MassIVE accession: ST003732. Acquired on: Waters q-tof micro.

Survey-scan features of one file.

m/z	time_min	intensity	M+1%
386.703	3.66	2.0e3	-
735.574	3.66	1.8e3	-
109.065	3.66	8.3e3	-
97.065	3.66	7.6e3	9
255.211	3.66	1.8e3	-
734.561	3.67	5.2e3	-
790.553	3.67	2.8e3	-
686.510	3.67	2.5e3	-
313.275	3.67	1.8e3	-
762.513	3.68	8.4e3	48
791.668	3.68	3.6e3	65
790.561	3.68	3.3e3	-
523.472	3.68	3.0e3	32
721.508	3.68	1.8e3	-
423.301	3.68	1.6e3	-
719.570	3.68	1.5e3	-
338.344	3.68	2.7e3	-
861.542	3.68	1.7e3	-
776.519	3.69	1.4e3	53
742.539	3.69	8.4e3	53
908.548	3.70	1.9e3	54
820.588	3.70	1.6e3	-
776.529	3.70	1.4e3	-
603.529	3.70	1.4e3	-
789.529	3.70	7.6e3	37
742.480	3.71	5.7e3	44
857.512	3.71	1.6e3	-
771.502	3.71	1.4e3	-
769.498	3.72	7.5e3	-
577.514	3.72	2.8e3	-
739.522	3.72	2.6e3	42
895.564	3.72	1.7e3	-
764.541	3.72	3.8e3	-
821.513	3.73	3.0e3	-
603.533	3.73	2.4e3	-
870.559	3.73	1.6e3	-
748.523	3.73	1.5e3	-
768.552	3.73	6.7e3	-
878.575	3.73	5.9e3	62
818.499	3.73	2.9e3	-
743.564	3.73	1.6e3	-
810.508	3.73	1.5e3	-
716.524	3.73	8.9e3	40
694.527	3.73	1.9e3	-
791.556	3.73	1.9e3	-
778.605	3.73	1.5e3	-
861.550	3.74	9.2e3	56
770.500	3.74	3.3e3	-
883.534	3.74	2.5e3	45
654.530	3.74	2.0e3	-
708.552	3.74	3.8e3	-
672.540	3.74	1.8e3	41
339.294	3.74	1.7e3	-
772.538	3.74	1.5e3	-
896.542	3.74	3.2e3	55
870.525	3.74	2.8e3	-
747.517	3.74	2.4e3	-
845.531	3.75	5.7e3	-
928.591	3.75	3.1e3	-
712.492	3.75	2.9e3	50
750.560	3.75	2.2e3	55
730.470	3.75	1.4e3	-
897.538	3.75	1.8e3	-
854.570	3.75	5.6e3	55
755.536	3.75	3.1e3	-
762.515	3.75	1.5e3	-
864.624	3.76	1.7e3	-
764.553	3.76	1.1e4	59
740.550	3.76	3.2e3	-
676.532	3.76	1.4e3	-
814.541	3.77	8.4e3	59
840.551	3.77	3.3e3	50
741.558	3.77	1.5e3	-
723.543	3.78	9.4e3	44
846.527	3.78	6.1e3	56
688.525	3.78	2.9e3	-
765.522	3.78	3.5e3	-
700.545	3.78	2.4e3	-
736.583	3.78	1.7e3	-
739.515	3.78	8.2e3	-
689.557	3.78	7.3e3	-
760.564	3.78	2.9e3	-
740.558	3.79	2.9e3	-
699.543	3.79	6.3e3	-
870.533	3.79	3.8e3	59
680.562	3.79	1.8e3	-
790.573	3.79	1.2e4	54
740.518	3.79	3.8e3	44
766.541	3.79	3.2e3	52
613.520	3.79	2.6e3	45
760.501	3.79	2.2e3	-
811.601	3.79	1.4e3	-
818.511	3.80	7.9e3	44
688.498	3.80	7.7e3	34
791.574	3.80	4.7e3	61
734.568	3.80	3.3e3	-
576.502	3.80	2.8e3	-
714.543	3.80	2.4e3	-
908.621	3.80	1.7e3	-
821.510	3.80	1.6e3	-
844.529	3.82	8.7e3	-
814.602	3.82	2.1e3	-
742.478	3.82	1.4e3	-
844.587	3.83	1.7e3	-
720.492	3.83	3.6e3	50
770.502	3.83	2.3e3	-
714.536	3.83	2.2e3	-
819.565	3.84	3.1e3	-
836.543	3.84	2.5e3	-
816.561	3.84	2.3e3	-
725.552	3.84	2.0e3	-
797.515	3.84	1.5e3	-
814.543	3.84	5.3e3	52
769.497	3.84	4.3e3	-
726.506	3.84	3.8e3	-
688.486	3.84	3.2e3	-
818.505	3.84	1.5e3	-
906.586	3.84	1.4e3	-
662.511	3.85	3.5e3	-
743.552	3.85	1.7e3	-
734.558	3.85	1.6e3	-
738.536	3.85	1.1e4	-
740.553	3.85	4.2e3	-
816.596	3.85	2.3e3	-
792.589	3.85	1.4e3	-
905.595	3.86	5.0e3	-
776.551	3.86	4.7e3	-
862.552	3.86	3.0e3	-
775.551	3.86	2.8e3	-
747.517	3.86	2.7e3	52
883.527	3.86	1.6e3	-
814.617	3.86	1.8e3	-
774.546	3.86	1.4e3	-
821.526	3.86	4.6e3	-
873.543	3.86	2.3e3	-
750.514	3.86	1.7e3	-
746.515	3.87	5.4e3	-
730.467	3.87	1.7e3	-
736.586	3.87	1.1e4	44
904.592	3.87	9.7e3	-
339.291	3.87	9.0e3	22
727.517	3.87	7.1e3	49
792.565	3.87	2.2e3	-
910.555	3.87	2.0e3	-
797.530	3.87	1.8e3	-
738.521	3.87	1.0e4	-
840.637	3.87	2.2e3	-
906.599	3.87	1.7e3	35
721.579	3.88	6.6e3	42
791.562	3.88	4.7e3	-
861.548	3.88	3.2e3	-
754.544	3.88	2.2e3	-
830.575	3.88	1.5e3	-
785.581	3.88	1.2e4	19
844.586	3.88	3.8e3	-
909.548	3.88	3.5e3	-
688.530	3.88	3.0e3	-
880.579	3.88	2.2e3	-
340.295	3.88	1.6e3	24
820.525	3.89	1.2e4	-
639.536	3.89	6.7e3	52
688.504	3.89	7.8e3	-
776.536	3.89	5.4e3	-
870.541	3.89	2.8e3	-
1192.817	3.89	2.3e3	-
777.569	3.89	1.5e3	-
861.615	3.89	1.5e3	-
890.574	3.89	3.9e3	47
847.524	3.89	1.6e3	-
895.541	3.89	1.4e3	-
796.506	3.89	1.4e3	-
873.552	3.90	8.4e3	47
563.502	3.90	1.8e3	-
821.533	3.90	6.8e3	44
777.530	3.90	2.6e3	-
734.565	3.90	1.8e3	-
881.590	3.90	1.6e3	-
688.498	3.91	7.6e3	22
899.568	3.91	3.5e3	64
855.564	3.91	2.4e3	-
575.504	3.91	3.0e3	-
786.588	3.91	1.9e3	-
841.625	3.91	1.4e3	-
817.584	3.91	3.5e3	62
716.518	3.91	2.3e3	23
916.590	3.91	2.3e3	-
757.486	3.91	1.6e3	64
787.528	3.91	1.4e3	-
611.541	3.92	1.0e4	-
637.557	3.92	3.1e3	58
792.558	3.92	3.0e3	-
872.559	3.92	7.8e3	-
585.526	3.92	3.9e3	36
756.483	3.92	3.7e3	-
849.552	3.92	2.3e3	51
623.508	3.92	1.5e3	-
845.544	3.93	2.9e3	-
897.581	3.93	2.7e3	-
808.504	3.93	2.5e3	50
893.556	3.93	1.6e3	-
871.569	3.93	9.0e3	-
612.544	3.93	5.0e3	-
715.574	3.93	9.9e3	50
589.521	3.93	5.8e3	43
702.483	3.93	2.9e3	-
788.525	3.93	1.6e3	-
802.522	3.93	1.4e3	-
817.564	3.94	4.7e3	-
842.570	3.94	3.5e3	-
746.505	3.94	2.4e3	-
688.483	3.94	2.1e3	-
597.489	3.94	2.0e3	-
666.639	3.94	1.8e3	-
831.697	3.94	1.5e3	-
760.510	3.94	4.6e3	53
722.567	3.94	1.6e3	-
840.627	3.94	1.5e3	-
834.523	3.95	2.8e3	-
747.512	3.95	1.9e3	-
585.519	3.95	1.7e3	-
872.530	3.95	1.6e3	-
814.615	3.95	1.4e3	-
1199.778	3.95	1.0e4	-
767.540	3.95	9.4e3	-
816.555	3.95	8.9e3	-
786.504	3.95	2.9e3	-
613.533	3.95	2.8e3	-
623.500	3.95	2.3e3	-
662.508	3.95	1.4e3	-
782.496	3.96	2.6e3	-
818.567	3.96	2.0e3	-
705.522	3.96	1.6e3	-
823.523	3.96	2.7e3	-
637.548	3.96	1.7e3	-
763.543	3.96	1.4e3	-
776.555	3.96	5.8e3	52
760.576	3.96	2.0e3	-
743.544	3.96	1.7e3	-
725.559	3.97	9.9e3	46
734.568	3.97	8.0e3	48
787.515	3.97	2.5e3	-
365.306	3.97	2.0e3	-
713.529	3.97	1.6e3	-
564.526	3.97	1.5e3	-
829.682	3.97	4.7e3	62
728.525	3.97	3.5e3	50
623.505	3.97	3.2e3	40
836.542	3.97	2.9e3	-
625.516	3.97	2.3e3	31
795.504	3.97	1.6e3	-
721.539	3.97	1.5e3	-
818.584	3.97	1.5e3	-
563.504	3.97	5.7e3	42
788.554	3.97	4.6e3	43
787.531	3.97	1.7e3	-
880.592	3.97	1.4e3	-
688.509	3.98	5.2e3	-
712.517	3.98	2.9e3	-
748.529	3.98	2.5e3	-
888.552	3.98	2.3e3	-
728.559	3.98	1.8e3	-
793.592	3.99	6.2e3	-
688.534	3.99	3.2e3	-
774.564	3.99	1.7e3	-
772.531	4.00	1.0e4	51
738.519	4.00	8.7e3	-
748.555	4.00	2.7e3	-
735.518	4.00	2.0e3	-
779.600	4.00	2.0e3	-
823.535	4.00	1.5e3	57
636.499	4.00	3.8e3	-
702.549	4.00	1.6e3	-
715.512	4.00	7.8e3	-
688.497	4.00	5.3e3	-
781.553	4.00	2.8e3	-
776.517	4.00	2.1e3	-
760.583	4.01	9.3e3	44
928.592	4.01	8.9e3	57
814.544	4.01	6.6e3	54
873.546	4.01	2.1e3	-
739.555	4.01	2.0e3	-
756.480	4.01	1.8e3	-
933.549	4.01	1.1e4	65
821.533	4.01	2.8e3	57
769.552	4.01	2.7e3	-
857.575	4.01	1.8e3	-
800.578	4.01	1.6e3	-
147.117	4.01	1.4e3	-
935.560	4.01	7.3e3	48
909.548	4.01	6.7e3	51
721.551	4.01	4.2e3	38
802.538	4.01	2.5e3	-
739.537	4.01	1.9e3	-
891.646	4.01	1.4e3	-
816.560	4.02	7.0e3	-
777.611	4.02	6.5e3	68
802.554	4.02	2.8e3	-
898.552	4.02	2.1e3	-
890.625	4.02	1.8e3	-
736.503	4.02	1.7e3	-
883.538	4.02	1.6e3	-
808.493	4.02	1.5e3	-
1194.319	4.02	1.4e3	-
715.524	4.02	6.7e3	-
857.584	4.02	1.7e3	-
620.465	4.02	1.6e3	-
807.488	4.02	1.6e3	-
243.211	4.02	1.6e3	-
735.552	4.02	1.4e3	-
807.028	4.02	4.9e3	-
864.625	4.02	4.6e3	49
666.637	4.02	2.7e3	-
782.493	4.02	1.8e3	-
866.641	4.02	1.4e3	-
896.543	4.03	6.5e3	67
890.644	4.03	3.0e3	-
734.504	4.03	1.4e3	-
909.633	4.03	1.4e3	-
908.616	4.03	3.1e3	-
818.589	4.03	1.9e3	-
768.558	4.04	4.8e3	-
738.548	4.04	1.9e3	-
812.535	4.04	1.6e3	-
879.574	4.04	1.5e3	-
753.528	4.05	1.2e4	-
883.524	4.05	1.5e3	-
820.515	4.05	4.7e3	-
821.506	4.05	1.5e3	-
768.496	4.05	4.9e3	56
930.607	4.06	6.9e3	-
715.513	4.06	4.9e3	-
922.558	4.06	4.9e3	60
615.536	4.06	2.3e3	47
875.558	4.06	1.5e3	-
913.579	4.06	9.6e3	59
714.505	4.06	6.2e3	-
786.585	4.06	3.1e3	-
742.524	4.06	2.8e3	-
907.603	4.06	1.6e3	-
747.563	4.06	5.1e3	-
773.563	4.06	4.9e3	-
878.576	4.06	3.5e3	58
817.554	4.06	2.6e3	-
726.506	4.06	2.5e3	55
754.575	4.06	1.8e3	-
625.518	4.06	1.5e3	-
646.484	4.06	1.4e3	-
861.551	4.07	8.1e3	58
931.611	4.07	3.5e3	-
725.546	4.07	2.0e3	-
861.622	4.07	1.9e3	-
688.503	4.07	1.7e3	50
718.589	4.07	8.5e3	-
767.547	4.07	7.9e3	-
668.546	4.07	4.3e3	46
686.557	4.07	3.9e3	46
772.518	4.07	3.7e3	-
800.565	4.07	1.7e3	-
762.509	4.07	1.5e3	-
724.519	4.08	2.5e3	-
768.541	4.08	2.4e3	-
788.549	4.08	2.1e3	52
795.506	4.08	1.8e3	-
899.563	4.08	1.5e3	-
556.531	4.08	6.0e3	42
846.601	4.08	3.9e3	53
676.490	4.08	2.9e3	-
712.524	4.08	2.7e3	-
769.517	4.08	1.7e3	-
844.520	4.08	2.4e3	-
813.551	4.08	1.9e3	-
831.697	4.08	1.8e3	-
826.580	4.08	1.8e3	-
862.568	4.08	1.6e3	-
803.614	4.08	1.6e3	-
702.540	4.09	7.3e3	-
780.549	4.09	6.2e3	-
794.507	4.09	4.3e3	-
822.588	4.09	3.4e3	-
607.391	4.09	1.9e3	-
845.537	4.09	1.4e3	-
793.549	4.09	7.0e3	-
728.557	4.09	3.1e3	-
821.522	4.09	2.7e3	-
161.132	4.09	1.5e3	-
738.543	4.10	4.9e3	41
760.580	4.10	2.0e3	-
385.346	4.10	1.6e3	-
800.544	4.10	1.5e3	-
779.544	4.10	1.1e4	-
818.599	4.10	4.5e3	46
847.542	4.10	3.6e3	-
703.503	4.10	2.0e3	-
615.541	4.10	1.8e3	-
817.551	4.10	1.8e3	-
796.511	4.10	1.5e3	-
727.562	4.10	1.5e3	-
820.522	4.10	5.7e3	-
786.527	4.10	3.4e3	-
688.517	4.10	2.3e3	-
